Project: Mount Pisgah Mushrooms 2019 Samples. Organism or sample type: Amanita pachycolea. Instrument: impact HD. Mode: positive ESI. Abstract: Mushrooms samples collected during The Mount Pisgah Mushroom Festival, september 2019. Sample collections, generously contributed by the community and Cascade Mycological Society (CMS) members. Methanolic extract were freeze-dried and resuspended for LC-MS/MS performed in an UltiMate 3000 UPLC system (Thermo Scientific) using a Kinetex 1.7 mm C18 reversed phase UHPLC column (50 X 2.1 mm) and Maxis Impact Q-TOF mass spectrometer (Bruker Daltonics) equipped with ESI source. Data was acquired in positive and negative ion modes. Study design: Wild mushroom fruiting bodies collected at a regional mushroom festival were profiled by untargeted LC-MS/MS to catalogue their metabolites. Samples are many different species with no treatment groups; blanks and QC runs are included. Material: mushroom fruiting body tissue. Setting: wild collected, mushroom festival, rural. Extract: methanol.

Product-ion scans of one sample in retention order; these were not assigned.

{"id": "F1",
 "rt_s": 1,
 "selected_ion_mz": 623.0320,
 "mz": [289.9308,331.9441,351.9489,353.9473,393.9638,413.9704,415.9665,455.9808,457.9783,475.9891,477.9843,478.9803,540.0037,541.0063,558.0144,623.0328],
 "rel_int": [4,7,5,4,15,11,8,12,5,17,27,4,80,7,26,100]}

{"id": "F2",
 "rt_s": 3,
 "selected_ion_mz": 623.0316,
 "mz": [289.9293,331.9440,351.9499,353.9461,393.9626,413.9706,415.9662,455.9818,457.9766,475.9890,477.9845,540.0039,541.0050,558.0151,623.0314],
 "rel_int": [4,6,5,4,13,9,7,13,4,13,24,81,8,24,100]}

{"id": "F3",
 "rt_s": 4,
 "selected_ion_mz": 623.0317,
 "mz": [289.9292,291.9274,331.9432,351.9479,393.9629,413.9712,415.9658,455.9821,457.9780,475.9884,477.9851,540.0037,541.0048,558.0143,623.0314],
 "rel_int": [4,4,11,5,18,10,9,14,5,16,28,80,7,25,100]}

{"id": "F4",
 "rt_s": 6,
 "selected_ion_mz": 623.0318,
 "mz": [269.9222,289.9286,329.9486,331.9427,333.9400,351.9505,393.9626,413.9698,415.9673,455.9832,457.9769,475.9893,477.9845,540.0032,541.0076,558.0152,623.0325],
 "rel_int": [4,5,4,10,5,7,16,11,12,15,5,17,30,87,11,27,100]}

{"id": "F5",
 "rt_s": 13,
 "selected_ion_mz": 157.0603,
 "mz": [68.0154,81.0127,82.0206,83.0285,84.0305,93.0142,94.0174,95.0300,110.0430,111.0272,111.0456],
 "rel_int": [1,11,17,44,2,39,3,7,100,2,6]}

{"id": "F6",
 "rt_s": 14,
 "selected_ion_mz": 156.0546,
 "mz": [66.0007,68.0155,69.0106,81.0132,82.0210,83.0294,84.0312,93.0153,94.0160,95.0298,96.0341,110.0434,111.0299,111.0457,156.0557],
 "rel_int": [1,4,1,15,18,43,3,37,4,18,4,100,3,5,2]}

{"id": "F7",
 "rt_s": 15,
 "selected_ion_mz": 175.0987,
 "mz": [70.0320,71.0160,71.0346,84.0501,98.0350,112.0580,116.0430,130.0721,175.0983],
 "rel_int": [100,7,5,16,4,12,14,30,5]}

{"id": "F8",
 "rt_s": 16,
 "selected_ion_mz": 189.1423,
 "mz": [67.0210,84.0504,85.0527,98.0565,127.0629,128.0650,130.0622,144.1165,145.1204,187.0890,189.1427],
 "rel_int": [4,100,3,2,16,2,17,11,1,6,3]}

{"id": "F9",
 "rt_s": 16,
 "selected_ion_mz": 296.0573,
 "mz": [71.0398,84.0143,86.0658,87.0710,104.0796,105.0826,112.8688,114.8670,116.0437,117.9798,118.0408,147.0244,148.0307,161.9744,163.9751,178.0782,222.9726,230.1255,236.9808,237.9836,238.9778,296.0563],
 "rel_int": [4,2,26,2,100,3,6,2,2,8,2,4,2,28,2,2,3,2,22,2,3,10]}

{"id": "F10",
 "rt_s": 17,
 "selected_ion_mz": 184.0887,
 "mz": [68.0154,81.0140,82.0215,83.0291,95.0311,96.0363,102.0269,111.0279,111.0639,121.0131,122.0455,123.0531,124.0556,127.0619,138.0787,139.0820],
 "rel_int": [3,3,6,2,100,5,5,2,1,1,4,28,1,2,76,6]}

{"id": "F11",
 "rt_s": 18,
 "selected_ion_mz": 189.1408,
 "mz": [67.0208,84.0497,85.0345,85.0527,127.0611,130.0609,131.0656,144.1152,187.0888,189.1407],
 "rel_int": [2,100,2,4,13,17,1,12,5,3]}

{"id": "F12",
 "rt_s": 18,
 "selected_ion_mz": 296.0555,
 "mz": [70.0307,71.0403,84.0142,86.0656,104.0790,105.0809,112.8684,117.9788,118.0424,147.0249,161.9736,162.9769,163.9733,164.0525,165.0590,178.0777,193.0904,210.0606,230.1241,236.9774,239.0989,296.0544],
 "rel_int": [2,2,2,26,100,4,4,10,8,7,24,2,2,10,2,2,5,2,3,19,3,8]}

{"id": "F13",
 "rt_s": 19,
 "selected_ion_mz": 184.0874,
 "mz": [68.0156,81.0127,82.0204,83.0288,94.0349,95.0303,96.0351,102.0258,109.0480,111.0267,111.0641,122.0446,123.0289,123.0523,124.0541,127.0600,136.0605,138.0776,139.0807],
 "rel_int": [4,2,5,2,1,100,7,4,1,2,1,4,1,27,2,3,1,86,7]}

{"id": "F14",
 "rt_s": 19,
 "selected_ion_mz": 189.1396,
 "mz": [67.0199,70.0315,84.0130,84.0492,85.0341,85.0511,98.0542,127.0604,128.0462,128.0641,130.0602,144.1139,145.1165,187.0878,189.1391],
 "rel_int": [3,1,2,100,2,4,3,26,2,2,13,12,1,8,4]}

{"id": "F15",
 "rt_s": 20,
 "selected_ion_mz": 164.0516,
 "mz": [60.9760,70.0312,71.0345,73.9906,77.0059,81.0013,84.9794,88.0455,91.0236,95.0201,98.0296,99.0146,101.0128,102.0162,103.0255,104.9723,105.0167,116.0435,118.0408,120.0538,147.0234,148.0266],
 "rel_int": [45,100,4,23,4,3,4,3,7,3,10,8,39,4,44,11,4,19,20,61,40,5]}

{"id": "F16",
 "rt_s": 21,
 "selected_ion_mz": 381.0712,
 "mz": [84.0124,102.0107,116.0429,118.0416,127.0070,128.0459,130.0245,135.0213,147.0237,147.0525,148.0190,164.0517,170.0593,184.0769,186.0880,188.0720,189.0742,202.0884,204.0663,220.1005,237.0724,252.0746],
 "rel_int": [6,4,4,7,3,7,15,5,7,12,16,8,15,5,4,100,5,9,3,23,9,19]}

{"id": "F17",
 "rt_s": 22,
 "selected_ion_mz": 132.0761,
 "mz": [67.0222,69.0361,70.0306,83.0252,84.0127,84.0494,84.9981,85.0142,86.0652,87.0127,87.0698,103.0256,112.9955],
 "rel_int": [1,12,1,1,14,1,1,1,100,1,4,2,1]}

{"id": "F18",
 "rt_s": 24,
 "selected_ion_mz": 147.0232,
 "mz": [58.9584,60.9761,67.0201,70.9622,74.9931,76.9742,81.0001,84.0126,84.0491,84.9789,85.0145,85.9867,86.0300,86.9928,100.0807,100.9735,101.0126,102.0172,104.9706,112.0860,130.0235,147.0227],
 "rel_int": [4,27,8,7,5,6,3,100,3,26,3,34,5,5,4,3,57,10,8,3,8,14]}

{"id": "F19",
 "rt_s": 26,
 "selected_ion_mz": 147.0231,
 "mz": [58.9590,60.9760,70.9613,71.0164,72.0471,72.9783,74.9922,76.9749,77.0056,84.0132,84.9793,85.0151,85.9864,86.9936,91.0233,99.0133,100.0835,101.0126,102.0169,104.9709,130.0248,147.0240],
 "rel_int": [6,30,10,4,5,5,10,7,5,100,42,6,23,6,6,6,12,56,10,10,13,8]}

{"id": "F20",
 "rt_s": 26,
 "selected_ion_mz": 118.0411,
 "mz": [60.9740,70.0304,77.0058,78.0147,91.0228,95.0179,102.0161,103.0254,105.0159,118.0378],
 "rel_int": [6,10,48,5,29,16,5,100,52,7]}

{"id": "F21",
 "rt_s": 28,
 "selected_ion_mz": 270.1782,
 "mz": [85.0081,86.0651,98.0303,99.0346,110.0317,112.0589,113.0793,136.0365,138.1026,141.0775,155.0584,165.1161,166.1006,182.1443,183.1286,184.1317,210.1416,211.1257,212.1287,225.1537,253.1504,270.1778],
 "rel_int": [2,4,21,1,4,1,6,15,8,12,2,2,11,2,70,7,2,100,11,2,6,18]}

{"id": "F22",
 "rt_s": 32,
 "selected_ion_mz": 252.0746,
 "mz": [71.0156,72.9951,97.9941,99.0143,100.0099,110.0317,119.0080,126.0287,128.0089,128.0446,129.0475,135.0229,136.0367,137.0388,143.0446,148.0377,169.0756,170.0594,171.0629,188.0718,189.0749],
 "rel_int": [2,2,5,8,3,3,4,1,1,57,3,3,100,7,1,1,1,17,1,39,2]}

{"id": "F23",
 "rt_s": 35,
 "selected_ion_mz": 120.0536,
 "mz": [65.0050,77.0060,78.0103,79.0232,90.0145,91.0235,92.0255,93.0303,95.0178,102.0163,103.0251,104.0271,105.0157,106.0192,117.0295,118.0382,120.0543],
 "rel_int": [4,54,6,2,1,42,5,3,20,8,100,12,30,3,7,11,16]}

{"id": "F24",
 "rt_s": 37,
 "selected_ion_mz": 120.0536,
 "mz": [65.0040,77.0051,79.0241,91.0227,92.0284,93.0372,95.0193,102.0197,103.0251,104.0272,105.0155,117.0310,118.0379,120.0531],
 "rel_int": [8,41,5,66,6,10,19,4,100,9,35,9,23,20]}

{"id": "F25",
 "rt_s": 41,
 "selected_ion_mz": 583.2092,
 "mz": [84.0127,96.9984,114.0274,116.0257,118.0409,130.0240,145.0074,146.0106,147.0055,147.0226,147.0522,162.0355,164.0515,165.0544,182.0599,230.0677,276.0762,291.0881,292.0903,293.1035,294.1067,295.1010],
 "rel_int": [3,9,4,3,24,24,100,8,4,8,7,4,78,6,3,9,12,57,8,83,9,3]}

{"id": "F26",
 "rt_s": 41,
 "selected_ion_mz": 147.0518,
 "mz": [65.0042,83.0525,84.0127,85.0167,89.0073,90.0152,91.0236,92.0265,100.0826,102.0066,102.0250,103.0209,116.0248,117.0297,118.0375,119.0401,128.0244,129.0204,130.0233,143.0438,144.0513,145.0586],
 "rel_int": [2,4,62,2,5,7,100,9,11,2,2,2,3,70,91,9,10,2,4,1,3,6]}

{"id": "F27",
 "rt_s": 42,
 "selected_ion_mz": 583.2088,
 "mz": [84.0130,96.9986,114.0273,118.0413,130.0240,145.0077,146.0107,147.0047,147.0232,147.0522,162.0356,164.0517,165.0541,166.0481,182.0611,230.0674,276.0764,291.0883,292.0920,293.1038,294.1074,295.1025],
 "rel_int": [4,7,3,31,22,78,6,3,11,7,4,92,6,2,4,11,14,46,6,100,11,3]}

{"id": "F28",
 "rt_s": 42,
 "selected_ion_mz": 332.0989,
 "mz": [89.0103,102.0255,115.0045,117.0095,146.0359,159.0687,160.9972,168.0372,169.0449,170.0459,172.9987,183.0381,188.0511,216.0447,217.0465,218.0406,231.0447,232.0478,233.0405,262.0525,286.0906,332.0990],
 "rel_int": [26,72,8,58,11,12,30,15,36,11,7,11,29,85,10,7,100,7,7,34,43,20]}

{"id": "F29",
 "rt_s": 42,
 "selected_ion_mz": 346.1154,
 "mz": [71.0160,89.0110,117.0093,118.0132,124.9901,125.9981,127.0052,130.0396,155.0588,172.9985,173.9998,174.9943,184.0681,185.0775,186.0822,187.0737,188.0493,188.9948,243.0456,244.0505,285.1302,302.1232],
 "rel_int": [3,10,45,3,20,20,9,7,6,79,6,7,3,100,10,5,5,3,38,3,4,29]}

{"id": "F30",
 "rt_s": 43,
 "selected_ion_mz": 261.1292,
 "mz": [69.0354,84.0127,84.9973,86.0646,87.0691,102.0265,118.0381,130.0236,132.0527,132.0761,142.0258,144.0550,146.0347,152.0833,170.0958,188.0501,197.1078,198.0933,199.0962,215.1198,217.1158,244.1017],
 "rel_int": [4,100,5,73,3,8,4,27,5,17,7,4,10,10,20,9,6,47,6,4,3,10]}

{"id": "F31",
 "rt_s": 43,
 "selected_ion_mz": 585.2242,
 "mz": [84.0128,96.9986,116.0422,118.0412,119.0446,130.0240,145.0073,146.0101,147.0233,147.0523,164.0515,165.0546,166.0479,182.0603,230.0675,275.0913,276.0765,291.0877,292.0913,293.1035,294.1063,295.1023],
 "rel_int": [4,3,3,35,3,13,30,2,12,2,100,8,4,4,10,2,13,17,2,99,13,5]}

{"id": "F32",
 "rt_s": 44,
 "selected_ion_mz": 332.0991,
 "mz": [89.0109,102.0256,115.0053,117.0095,127.0074,146.0358,159.0688,160.9976,168.0377,169.0450,170.0520,172.9991,183.0378,188.0506,216.0442,217.0461,231.0448,232.0475,233.0397,262.0528,286.0916,332.0982],
 "rel_int": [29,63,9,68,7,14,13,29,18,37,18,11,9,29,91,9,100,7,9,38,39,15]}

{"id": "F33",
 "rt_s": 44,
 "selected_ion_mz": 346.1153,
 "mz": [71.0151,89.0107,117.0094,124.9899,125.9982,127.0059,130.0382,155.0585,170.0517,172.9986,174.0004,174.9937,184.0694,185.0777,186.0824,187.0737,188.9962,243.0453,245.0407,285.1298,302.1229,303.1256],
 "rel_int": [4,11,47,21,21,7,5,4,3,75,7,5,4,100,9,4,3,36,3,4,30,5]}

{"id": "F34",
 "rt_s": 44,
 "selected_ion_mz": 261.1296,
 "mz": [69.0351,70.0310,84.0126,85.0163,86.0648,87.0694,102.0274,104.0784,118.0403,129.0362,130.0248,132.0762,142.0243,146.0356,152.0854,156.0411,170.0951,171.0783,188.0503,197.1097,198.0931,244.1024],
 "rel_int": [4,6,100,5,86,4,7,4,6,4,35,24,9,15,6,5,20,4,6,7,42,12]}

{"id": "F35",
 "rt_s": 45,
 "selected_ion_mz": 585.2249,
 "mz": [84.0128,116.0430,118.0412,119.0441,120.0375,130.0240,145.0076,147.0235,164.0516,165.0544,166.0480,182.0602,230.0679,245.0979,275.0926,276.0765,277.0798,291.0878,291.1407,293.1036,294.1066,295.1013],
 "rel_int": [2,2,31,2,2,7,8,10,94,8,3,4,11,2,2,13,2,4,2,100,13,6]}

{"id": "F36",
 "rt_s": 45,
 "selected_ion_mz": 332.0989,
 "mz": [89.0110,102.0257,115.0043,117.0096,132.0547,146.0363,160.9972,168.0372,169.0453,170.0504,172.9990,183.0384,188.0501,216.0444,217.0472,218.0407,231.0453,232.0480,233.0406,262.0520,286.0898,332.0979],
 "rel_int": [40,73,9,68,6,13,30,18,37,17,10,13,27,89,9,7,100,7,8,31,41,13]}

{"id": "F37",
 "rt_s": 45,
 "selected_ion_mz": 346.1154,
 "mz": [89.0106,117.0097,124.9903,125.9980,127.0063,130.0398,155.0576,170.0505,172.9985,174.0002,174.9952,184.0695,185.0773,186.0819,187.0735,188.0516,243.0461,244.0497,284.1267,285.1290,302.1227,303.1257],
 "rel_int": [9,39,22,22,8,5,4,4,72,5,7,4,100,13,4,3,34,4,3,4,28,3]}

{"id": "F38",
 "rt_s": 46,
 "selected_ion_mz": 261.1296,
 "mz": [69.0369,84.0126,85.0166,86.0647,87.0674,102.0249,105.0823,118.0403,124.9736,130.0233,132.0756,141.0793,142.0248,144.0575,146.0350,152.0844,156.0427,170.0956,188.0497,198.0929,199.0967,244.1014],
 "rel_int": [9,100,6,84,4,16,4,7,5,31,20,8,4,5,13,6,4,20,10,45,4,8]}

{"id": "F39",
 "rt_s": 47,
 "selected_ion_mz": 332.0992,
 "mz": [89.0106,102.0257,117.0096,124.9901,127.0064,146.0365,160.9977,168.0374,169.0445,170.0524,172.9981,183.0368,188.0505,216.0442,217.0486,218.0442,231.0453,232.0463,233.0406,262.0532,286.0907,332.1003],
 "rel_int": [33,74,59,5,6,14,35,23,45,16,12,13,27,88,10,6,100,8,9,40,41,16]}

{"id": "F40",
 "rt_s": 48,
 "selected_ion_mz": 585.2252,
 "mz": [84.0125,116.0426,118.0412,119.0440,120.0378,130.0239,145.0076,147.0236,164.0516,165.0549,166.0487,182.0605,230.0679,231.0716,245.0984,275.0920,276.0765,277.0800,293.1037,294.1066,295.1022],
 "rel_int": [2,2,33,2,1,6,1,12,96,8,4,4,10,1,2,2,14,2,100,14,5]}

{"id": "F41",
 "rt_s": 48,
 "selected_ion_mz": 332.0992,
 "mz": [89.0111,102.0257,117.0095,144.0565,146.0362,160.9973,168.0364,169.0450,170.0507,172.9984,183.0385,188.0503,205.0781,216.0445,217.0454,218.0574,231.0453,232.0493,233.0406,262.0533,286.0912,332.0978],
 "rel_int": [32,72,59,7,17,27,15,32,16,11,12,28,6,82,9,7,100,6,7,31,34,16]}

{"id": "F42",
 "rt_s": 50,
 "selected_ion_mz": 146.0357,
 "mz": [65.0043,77.0059,84.0128,89.0084,90.0153,91.0234,92.0268,103.0257,115.0260,116.0292,117.0304,118.0376,119.0416,127.0280,128.0241,129.0242,130.0243,142.0417,143.0489,144.0225,144.0552,146.0354],
 "rel_int": [3,3,17,3,4,100,6,1,25,12,75,68,7,10,7,3,2,3,33,2,40,4]}

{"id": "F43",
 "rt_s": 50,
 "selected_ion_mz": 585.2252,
 "mz": [84.0127,116.0434,118.0412,119.0442,120.0376,130.0241,147.0234,164.0516,165.0548,166.0483,182.0605,230.0678,231.0702,245.0978,275.0922,276.0765,277.0797,293.1040,294.1069,295.1026],
 "rel_int": [2,3,29,2,1,6,11,91,8,4,4,10,1,2,2,13,2,100,14,5]}

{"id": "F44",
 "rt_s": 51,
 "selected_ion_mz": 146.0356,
 "mz": [65.0043,84.0129,89.0072,90.0147,91.0236,92.0269,102.0238,104.0235,105.0155,115.0264,116.0301,117.0300,118.0377,119.0401,127.0288,128.0259,129.0234,130.0247,142.0401,143.0487,144.0553,146.0364],
 "rel_int": [3,18,8,5,100,9,1,1,3,23,8,75,71,6,4,8,2,2,7,39,40,4]}

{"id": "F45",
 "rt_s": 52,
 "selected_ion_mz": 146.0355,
 "mz": [65.0046,84.0126,86.0647,89.0079,90.0160,91.0235,92.0266,103.0279,105.0189,115.0268,116.0286,117.0300,118.0372,119.0419,127.0285,128.0240,129.0271,130.0232,142.0409,143.0484,144.0555,146.0363],
 "rel_int": [5,20,1,8,10,100,10,2,1,22,9,79,88,9,5,5,3,3,7,44,49,4]}

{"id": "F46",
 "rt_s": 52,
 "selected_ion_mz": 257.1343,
 "mz": [84.0126,84.9970,85.0446,85.9998,86.0648,104.0775,124.0116,124.9730,125.0807,140.0465,169.0751,170.0792,173.0591,184.0521,187.0872,257.1342],
 "rel_int": [2,20,12,1,3,2,1,4,2,1,100,8,1,2,2,28]}

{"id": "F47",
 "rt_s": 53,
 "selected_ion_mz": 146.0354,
 "mz": [65.0035,77.0055,84.0130,89.0086,90.0155,91.0236,92.0261,103.0240,105.0177,115.0267,116.0292,117.0002,117.0303,118.0374,119.0412,127.0280,128.0253,129.0276,142.0413,143.0488,144.0558,146.0356],
 "rel_int": [3,3,11,6,5,100,4,4,1,22,9,2,80,66,6,6,5,3,5,36,45,3]}

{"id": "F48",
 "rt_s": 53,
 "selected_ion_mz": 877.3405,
 "mz": [118.0411,164.0515,165.0543,230.0676,276.0764,293.1035,294.1063,295.1024],
 "rel_int": [3,18,1,1,2,100,14,5]}

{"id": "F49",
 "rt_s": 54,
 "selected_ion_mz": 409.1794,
 "mz": [118.0380,132.0553,144.0559,146.0359,147.0391,159.0689,170.0395,188.0503,189.0537,205.0780,206.0816],
 "rel_int": [2,2,5,25,2,5,2,100,12,13,2]}

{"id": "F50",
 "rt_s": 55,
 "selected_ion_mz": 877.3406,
 "mz": [118.0413,164.0516,165.0546,230.0677,276.0765,293.1036,294.1065,295.1018],
 "rel_int": [2,17,1,1,2,100,14,5]}

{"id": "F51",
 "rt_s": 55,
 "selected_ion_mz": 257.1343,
 "mz": [84.0127,84.9969,85.0447,86.0007,86.0647,104.0773,114.0267,123.0651,124.0126,124.9729,125.0811,127.0615,169.0751,170.0780,184.0509,187.0874,257.1345],
 "rel_int": [4,24,11,1,3,3,2,1,2,4,3,1,100,9,2,2,28]}

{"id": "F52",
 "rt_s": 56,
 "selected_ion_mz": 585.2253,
 "mz": [70.0314,84.0128,116.0433,118.0413,119.0443,120.0377,130.0242,147.0233,164.0517,165.0547,166.0485,182.0607,230.0680,231.0711,245.0977,275.0927,276.0768,277.0797,293.1041,294.1072,295.1023],
 "rel_int": [1,3,3,34,2,1,6,12,98,8,4,4,11,1,2,2,14,2,100,14,6]}

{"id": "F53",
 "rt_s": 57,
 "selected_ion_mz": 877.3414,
 "mz": [118.0416,164.0517,165.0545,230.0682,276.0764,293.1039,294.1070,295.1023],
 "rel_int": [2,18,2,1,2,100,14,5]}

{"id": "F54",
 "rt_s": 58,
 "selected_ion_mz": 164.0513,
 "mz": [60.9764,70.0313,73.9912,98.0279,99.0146,101.0129,102.0169,103.0246,104.9719,116.0440,118.0394,119.0441,120.0522,147.0249],
 "rel_int": [30,100,8,6,10,18,6,24,5,9,13,5,18,8]}

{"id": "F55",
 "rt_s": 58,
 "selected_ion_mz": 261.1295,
 "mz": [69.0357,84.0128,84.9970,85.0161,86.0648,87.0690,102.0253,114.0275,130.0243,131.0285,132.0764,142.0261,146.0355,152.0835,170.0956,171.0990,188.0506,197.1077,198.0931,199.0950,244.1020,261.1304],
 "rel_int": [5,100,3,5,88,3,7,5,37,2,23,7,5,7,22,2,3,3,42,5,10,3]}

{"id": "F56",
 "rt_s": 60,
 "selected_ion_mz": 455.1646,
 "mz": [96.9983,118.0413,130.0235,142.0254,147.0235,164.0506,176.0495,182.0605,188.0507,192.0459,194.0607,208.0419,209.0453,220.0429,226.0541,230.0680,238.0540,256.0670,276.0757,371.1182,372.1218,419.1412],
 "rel_int": [14,51,20,24,14,51,23,22,15,17,15,100,13,13,16,23,37,23,43,65,13,36]}

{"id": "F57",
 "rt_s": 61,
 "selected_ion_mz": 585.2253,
 "mz": [84.0128,116.0432,118.0413,119.0441,120.0374,130.0242,147.0234,164.0517,165.0546,166.0483,182.0607,230.0679,231.0709,245.0982,275.0921,276.0765,277.0800,293.1041,294.1071,295.1027],
 "rel_int": [3,4,35,2,1,7,12,100,8,4,5,11,1,2,2,15,2,100,14,5]}

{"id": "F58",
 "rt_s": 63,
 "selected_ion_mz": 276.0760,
 "mz": [70.0296,84.9980,99.0140,101.0126,104.9704,118.0410,119.0442,130.0248,135.0661,136.0546,142.0251,144.0578,147.0233,170.0561,181.0757,182.0609,183.0745,227.0844,228.0696,229.0814,230.0676,276.0791],
 "rel_int": [12,13,11,25,6,36,7,11,5,7,100,7,27,12,44,37,6,7,24,10,15,6]}

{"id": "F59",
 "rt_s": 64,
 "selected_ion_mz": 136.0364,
 "mz": [91.9940,94.0107,109.0188,119.0080,120.0113,136.0364],
 "rel_int": [19,8,4,100,13,75]}

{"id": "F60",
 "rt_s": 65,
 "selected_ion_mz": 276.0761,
 "mz": [70.0320,84.0471,84.9972,101.0127,104.9704,114.0304,118.0404,130.0264,142.0256,142.0669,143.0288,147.0239,154.0634,168.0402,169.0764,181.0770,182.0612,185.0838,205.0784,228.0691,230.0666,233.1139],
 "rel_int": [16,9,13,18,9,8,21,8,100,7,7,34,8,7,11,45,34,6,6,20,9,6]}

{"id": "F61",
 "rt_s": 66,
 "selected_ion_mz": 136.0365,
 "mz": [66.9962,91.9934,92.9960,94.0096,109.0236,119.0079,120.0135,136.0368],
 "rel_int": [2,15,1,6,3,100,4,51]}

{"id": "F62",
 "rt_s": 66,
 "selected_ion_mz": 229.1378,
 "mz": [68.0144,70.0312,72.0470,84.0123,86.0650,96.9984,99.9921,112.0137,116.0436,117.0070,122.9766,127.0061,128.0073,136.0507,140.0118,147.0212,152.9875,182.0599,183.0718,196.0880,227.0700,229.1339],
 "rel_int": [5,33,4,8,26,6,10,7,100,4,4,65,5,14,9,4,6,17,4,6,6,4]}

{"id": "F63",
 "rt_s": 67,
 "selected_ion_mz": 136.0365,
 "mz": [64.9793,78.0012,80.0161,82.0096,91.9940,92.9973,94.0104,95.0068,109.0228,110.0101,118.9858,119.0081,120.0066,136.0364],
 "rel_int": [3,4,2,3,16,2,8,2,7,3,2,100,3,57]}
